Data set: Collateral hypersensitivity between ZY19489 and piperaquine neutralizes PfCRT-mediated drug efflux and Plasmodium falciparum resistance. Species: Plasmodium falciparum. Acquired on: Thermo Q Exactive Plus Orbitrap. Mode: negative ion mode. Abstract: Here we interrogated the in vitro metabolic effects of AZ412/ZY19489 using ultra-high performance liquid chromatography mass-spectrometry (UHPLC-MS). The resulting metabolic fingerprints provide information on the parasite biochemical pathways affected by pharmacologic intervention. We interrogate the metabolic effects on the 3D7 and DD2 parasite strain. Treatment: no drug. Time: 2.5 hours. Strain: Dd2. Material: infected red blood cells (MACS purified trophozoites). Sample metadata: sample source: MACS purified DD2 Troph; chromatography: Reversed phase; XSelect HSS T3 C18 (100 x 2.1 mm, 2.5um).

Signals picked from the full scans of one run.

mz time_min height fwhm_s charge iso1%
218.031 13.14 1.2e5 60 - -
219.028 13.14 9.9e4 61 - -
239.034 13.14 8.2e4 60 - -
133.009 13.14 7.5e4 65 - -
195.030 13.14 6.9e4 62 - -
220.027 13.15 1.7e5 62 - -
221.023 13.15 1.4e5 62 - -
234.135 13.15 9.8e4 80 - -
262.038 13.15 9.4e4 51 - -
219.031 13.15 8.4e4 62 - -
175.036 13.16 5.9e5 6 1 6
346.126 13.16 5.1e5 6 1 15
132.030 13.16 2.4e5 6 - -
174.114 13.16 8.1e4 181 - -
189.077 13.19 1.3e5 15 - -
187.061 13.19 8.5e4 13 - -
218.103 13.22 8.6e4 5 - -
504.211 13.23 1.4e5 5 1 24
258.208 13.24 1.1e5 23 - -
385.017 13.25 1.1e5 6 1 11
147.066 13.25 9.5e4 19 - -
360.142 13.28 1.2e5 6 1 19
244.156 13.29 9.2e4 72 - -
218.103 13.29 9.1e4 19 - -
159.011 13.32 6.0e5 3 1 5
203.018 13.34 3.4e5 9 1 5
245.032 13.34 1.9e5 7 1 7
291.032 13.34 1.6e5 7 - -
290.035 13.34 1.6e5 7 - -
223.024 13.34 1.5e5 6 - -
202.109 13.34 1.1e5 21 - -
160.010 13.34 9.0e4 7 - -
222.028 13.34 8.1e4 6 - -
275.022 13.35 5.6e5 4 1 10
158.014 13.35 1.5e5 9 - -
274.026 13.35 1.4e5 4 - -
215.018 13.35 8.8e4 5 1 24
181.013 13.36 1.5e5 5 - -
411.128 13.37 1.1e5 6 1 22
303.229 13.37 7.2e4 20 - -
202.021 13.39 1.7e5 9 - -
289.038 13.39 1.2e5 6 - -
133.017 13.39 1.2e5 3 - -
263.036 13.39 1.0e5 5 - -
148.033 13.40 9.7e4 5 1 20
260.044 13.41 2.5e5 5 - -
129.019 13.41 1.6e5 5 - -
261.040 13.42 3.4e5 6 1 5
173.026 13.42 2.1e5 5 - -
217.033 13.42 7.1e4 5 - -
302.100 13.43 1.1e5 6 - -
928.213 13.43 9.0e4 7 1 67
633.127 13.44 5.8e5 10 1 20
917.222 13.44 4.5e5 5 2 79
112.040 13.45 2.0e5 12 - -
306.067 13.45 1.4e5 7 2 24
306.077 13.46 1.2e5 7 - -
218.065 13.47 1.3e5 10 - -
554.124 13.52 5.9e5 6 1 18
228.197 13.52 3.5e5 26 - -
338.067 13.53 5.9e5 5 1 11
172.098 13.53 5.9e5 17 - -
131.035 13.53 4.3e5 6 1 6
117.056 13.53 3.4e5 19 1 6
154.087 13.53 3.0e5 24 1 9
171.066 13.53 2.1e5 11 - -
174.041 13.53 1.3e5 5 - -
378.098 13.57 8.9e4 6 1 15
275.089 13.58 4.8e5 5 1 11
354.062 13.58 3.8e5 5 1 10
417.200 13.58 2.5e5 6 1 20
259.130 13.59 3.6e5 6 1 11
474.185 13.59 1.4e5 6 1 21
231.062 13.61 2.9e5 6 1 12
245.078 13.61 1.5e5 6 - -
188.057 13.62 4.5e5 5 1 7
174.957 13.63 5.7e5 13 - -
195.027 13.64 1.3e5 12 - -
194.031 13.64 1.2e5 13 - -
238.038 13.64 8.8e4 13 - -
219.031 13.64 7.3e4 15 - -
217.003 13.65 6.2e5 13 1 7
112.986 13.65 2.8e5 11 - -
218.031 13.65 1.3e5 16 - -
188.093 13.66 1.1e5 12 - -
262.038 13.66 9.3e4 13 - -
293.115 13.66 7.1e4 6 - -
242.213 13.70 8.2e4 20 - -
364.083 13.71 1.2e5 6 - -
161.046 13.73 4.4e5 10 1 6
261.020 13.74 4.1e5 4 1 6
260.024 13.74 3.3e5 4 1 5
376.137 13.74 2.6e5 6 1 16
373.173 13.74 1.7e5 6 1 15
293.047 13.74 1.2e5 4 - -
258.028 13.74 1.0e5 6 - -
292.050 13.74 9.3e4 4 - -
166.996 13.75 2.8e5 6 1 6
313.018 13.75 1.8e5 4 1 11
259.025 13.75 1.3e5 7 - -
